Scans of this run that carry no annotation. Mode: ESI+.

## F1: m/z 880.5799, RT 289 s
High (>25%): m/z 695.4979, 880.5698
Mid (5-25%): m/z 822.5689
Low (<5%): m/z 129.0728, 184.0712, 385.2720, 718.5098, 820.4794, 822.5060, 822.5403, 862.5610, 862.5900

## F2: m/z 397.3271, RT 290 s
High (>25%): m/z 397.3313
Mid (5-25%): m/z 150.0260, 216.9530, 256.9607, 295.0398, 337.2818
Low (<5%): m/z 59.0633, 135.1163, 149.0266, 262.1448

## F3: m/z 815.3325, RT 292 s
High (>25%): m/z 195.0367, 815.3351
Mid (5-25%): m/z 427.0133, 603.0297, 621.0343, 621.4263, 755.4512, 797.0681
Low (<5%): m/z 116.9671, 338.2853, 556.5309, 602.9995, 620.9954, 754.5341

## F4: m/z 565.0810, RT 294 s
High (>25%): m/z 371.0536
Mid (5-25%): m/z 195.0360, 310.9970, 329.0077, 565.0817
Low (<5%): m/z 116.9687, 252.9518, 268.9465, 286.9603, 295.0016, 353.0431, 547.0772, 547.4270

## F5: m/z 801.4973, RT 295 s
High (>25%): m/z 184.0736, 337.2735, 385.2740, 783.4941
Mid (5-25%): m/z 185.0742, 293.2252, 412.0487, 642.5154, 647.4744, 647.5141, 660.5182, 683.4490, 783.5765, 798.9799

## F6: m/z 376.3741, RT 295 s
High (>25%): m/z 359.3531
Mid (5-25%): m/z 89.0612, 107.0712, 182.1918, 227.1729, 271.2437, 341.2805, 341.3077, 359.2834, 376.3765
Low (<5%): m/z 71.0880, 315.9903, 358.2154, 359.2634

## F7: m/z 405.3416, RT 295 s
High (>25%): m/z 287.2480, 345.2386, 405.3463
Mid (5-25%): m/z 81.0702, 116.9642, 241.0214, 345.2614
Low (<5%): m/z 345.0048

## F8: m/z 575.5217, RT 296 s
High (>25%): m/z 558.4592
Mid (5-25%): m/z 292.2007, 517.4647
Low (<5%): m/z 209.1287, 444.3727, 475.3881, 484.3834, 540.4533

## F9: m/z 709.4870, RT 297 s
High (>25%): m/z 515.4553
Mid (5-25%): m/z 442.3654, 517.4723, 526.4511, 650.4551
Low (<5%): m/z 376.3137, 515.3624, 594.4565, 650.4784

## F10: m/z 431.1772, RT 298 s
High (>25%): m/z 195.0348, 237.0841, 431.1781
Mid (5-25%): m/z 116.9679, 134.9802
Low (<5%): m/z 383.1832, 383.2039, 415.1348

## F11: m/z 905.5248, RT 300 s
High (>25%): m/z 517.4724, 711.4977
Mid (5-25%): m/z 195.0344, 389.0671, 842.4246, 905.5169
Low (<5%): m/z 371.0511, 371.0656, 843.4143, 843.4437, 845.4502, 847.5518, 888.3545

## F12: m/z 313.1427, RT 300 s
High (>25%): m/z 91.0570, 149.0255
Mid (5-25%): m/z 128.9534, 205.0930, 313.1432
Low (<5%): m/z 98.9742

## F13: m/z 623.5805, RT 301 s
High (>25%): m/z 371.0580, 623.5865
Mid (5-25%): m/z 59.0626, 195.0349, 210.1811, 286.2530, 337.2748, 429.1149, 545.2607, 547.4974, 547.5229, 605.4867
Low (<5%): m/z 59.0710

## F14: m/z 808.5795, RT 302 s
High (>25%): m/z 790.5654, 808.5775
Mid (5-25%): m/z 184.0732, 623.4995, 667.4678
Low (<5%): m/z 385.2685, 649.5254, 667.5298

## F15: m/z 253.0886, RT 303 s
High (>25%): m/z 59.0634, 116.9685, 195.0363
Mid (5-25%): m/z 134.9780, 253.0909
Low (<5%): m/z 88.9386, 114.9522, 152.9880

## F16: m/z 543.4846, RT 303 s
High (>25%): m/z 543.4905
Mid (5-25%): m/z 470.3947, 508.3452
Low (<5%): m/z 58.0647, 81.0737, 195.0375, 217.0238, 470.4159

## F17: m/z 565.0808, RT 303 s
High (>25%): m/z 371.0537
Mid (5-25%): m/z 195.0372, 268.9494, 329.0084
Low (<5%): m/z 116.9695, 310.9955, 353.0408, 482.9769

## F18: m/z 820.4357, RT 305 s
High (>25%): m/z 184.0740, 341.1783, 723.5441, 733.3996, 733.4277
Mid (5-25%): m/z 195.0342, 477.1711, 635.4826, 648.5167, 723.5739, 740.5273, 761.4907, 762.5159
Low (<5%): m/z 637.4595

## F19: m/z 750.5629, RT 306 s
High (>25%): m/z 184.0730, 691.4408
Mid (5-25%): m/z 146.9832, 567.4310, 567.4508, 691.4097
Low (<5%): m/z 86.0970, 185.0767, 494.3101

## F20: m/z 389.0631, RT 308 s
High (>25%): m/z 116.9686, 195.0360
Mid (5-25%): m/z 371.0524, 389.0658
Low (<5%): m/z 134.9781, 152.9893, 329.0071

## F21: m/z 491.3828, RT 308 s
High (>25%): m/z 59.0628, 491.3811
Mid (5-25%): m/z 195.0359, 412.8904, 456.3393
Low (<5%): m/z 418.3556

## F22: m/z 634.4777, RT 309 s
High (>25%): m/z 634.4746
Mid (5-25%): m/z 184.0782, 616.4533
Low (<5%): m/z 104.1087

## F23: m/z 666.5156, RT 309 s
High (>25%): m/z 608.4605, 666.5136
Mid (5-25%): m/z 184.0770, 590.4545
Low (<5%): m/z 104.1056

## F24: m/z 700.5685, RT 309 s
High (>25%): m/z 184.0731, 495.4434, 517.4291, 641.4145, 641.4573, 682.5506
Mid (5-25%): m/z 146.9815, 264.2675, 502.5100, 520.4908, 520.5113
Low (<5%): m/z 641.3907

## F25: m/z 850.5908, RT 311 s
High (>25%): m/z 850.5839
Mid (5-25%): m/z 184.0731, 832.5854
Low (<5%): m/z 385.2691, 665.5054, 667.4570, 791.4548, 792.5569, 792.5927, 808.5905, 832.6349, 847.8687

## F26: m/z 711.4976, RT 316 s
High (>25%): m/z 517.4716
Mid (5-25%): m/z 444.3832, 570.4641
Low (<5%): m/z 123.1188, 184.0709, 251.1380, 285.2546, 378.3357, 444.3930, 519.4932

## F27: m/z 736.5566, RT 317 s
High (>25%): m/z 540.4714, 664.4611, 678.5052, 736.5536
Mid (5-25%): m/z 184.0724, 550.4947, 551.4922, 595.4717
Low (<5%): m/z 125.0048, 595.4905, 618.1721, 664.4349, 718.5645, 723.5365

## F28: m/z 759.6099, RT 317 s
High (>25%): m/z 184.0737, 701.5554
Mid (5-25%): m/z 759.6073
Low (<5%): m/z 683.5434

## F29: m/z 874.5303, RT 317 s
High (>25%): m/z 874.5316
Mid (5-25%): m/z 691.4631, 815.4601
Low (<5%): m/z 184.0720, 262.2521, 280.2591, 488.4718, 488.5048, 500.4858, 518.4907, 680.5165, 680.5697, 816.5360, 842.6013

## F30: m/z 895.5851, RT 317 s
High (>25%): m/z 701.5566
Mid (5-25%): m/z 184.0736, 895.5870
Low (<5%): m/z 683.5471

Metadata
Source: Mus musculus
Method: positive ion mode
Health: control
Material: Kidney
Genotype: db/m control
Study: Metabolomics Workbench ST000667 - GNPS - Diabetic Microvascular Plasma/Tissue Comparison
